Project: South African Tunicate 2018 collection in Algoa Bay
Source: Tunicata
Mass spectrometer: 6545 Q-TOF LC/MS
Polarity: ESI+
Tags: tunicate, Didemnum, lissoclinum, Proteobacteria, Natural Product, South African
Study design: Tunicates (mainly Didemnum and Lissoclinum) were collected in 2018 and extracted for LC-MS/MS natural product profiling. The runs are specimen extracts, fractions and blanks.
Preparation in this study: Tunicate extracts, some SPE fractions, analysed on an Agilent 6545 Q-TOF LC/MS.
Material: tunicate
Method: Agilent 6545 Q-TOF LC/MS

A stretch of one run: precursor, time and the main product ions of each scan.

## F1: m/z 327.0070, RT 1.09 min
67.0546:9 80.9733:38 95.0328:5 98.9832:100 103.0548:5 105.0680:5 118.9186:12 134.0981:4 191.0875:10 192.0919:8 210.1041:12 229.1035:11

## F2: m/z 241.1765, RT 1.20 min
51.0242:71 66.0336:38 86.0045:45 128.0608:38 152.0605:100 183.0883:60 183.1161:3 200.0886:54

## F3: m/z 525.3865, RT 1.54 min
81.0185:51 94.0264:9 104.1051:4 150.0885:5 151.0912:7 165.1041:4 203.0268:10 220.1616:6 221.1747:8 222.1817:10 251.1750:4 254.1072:4 266.1697:13 267.1758:9 268.1787:3 280.1870:13 281.1897:5 300.2931:4 388.8542:10 419.3624:100 420.3620:17 421.3709:6 445.2880:3 460.9706:3

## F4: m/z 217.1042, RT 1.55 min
54.0335:100 71.9535:31 84.9581:70 91.0527:93 133.0256:80 145.0797:22 154.1185:48 160.0838:59 172.8609:57

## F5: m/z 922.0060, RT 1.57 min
89.0608:24 167.9399:4 187.9485:7 227.9254:30 228.9073:8 236.9578:9 238.9568:13 248.9108:17 258.9561:30 278.9665:6 307.9794:7 321.9218:8 341.9369:20 348.9711:4 408.0764:8 413.9307:5 429.9464:27 451.9466:9 453.9435:18 565.9587:30 566.9388:18 657.9676:25 678.9717:17 769.9711:15 789.9880:91 790.9969:32 833.4738:4 922.0046:100

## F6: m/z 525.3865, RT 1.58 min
81.0183:35 85.1009:11 109.0501:12 136.0714:9 150.0878:12 164.1048:3 178.0974:10 181.0724:7 200.0387:11 221.1720:9 222.1805:9 223.1865:11 266.1685:4 267.0245:4 280.1866:31 281.1934:5 379.8209:3 419.3011:3 419.3594:100 420.3621:44 467.7147:11 487.1637:5 488.2563:6 491.2806:6

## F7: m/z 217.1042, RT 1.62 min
77.0377:100 84.9573:85 100.9179:73 109.8952:16 114.9618:73 122.0572:32 149.1052:34

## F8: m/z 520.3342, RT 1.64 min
73.0648:6 89.0595:49 90.0653:3 133.0842:6 134.0876:14 175.0948:6 177.1105:26 179.1275:17 184.0732:100 219.1200:14 283.1720:7 405.2597:5 411.8265:3 453.1244:4 503.3065:6

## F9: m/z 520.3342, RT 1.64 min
86.0951:34 87.0437:17 98.9823:16 104.1085:9 125.0939:9 184.0717:100 294.8558:6 321.8170:6 353.1650:6 391.0409:3 431.1396:7 465.1539:5

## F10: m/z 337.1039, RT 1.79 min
60.0420:93 85.0296:10 89.0564:100 100.1126:18 127.0370:32 250.1180:15 255.1337:69 265.1382:77 278.0955:31 280.2964:14 337.1006:53

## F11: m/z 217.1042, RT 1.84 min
84.9366:30 96.9953:100 109.1030:41 127.8643:29 128.9405:36 143.0823:10 217.1024:41

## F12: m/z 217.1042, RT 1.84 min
56.9637:53 111.9778:5 117.0562:38 120.0616:44 130.0649:100 130.1046:4
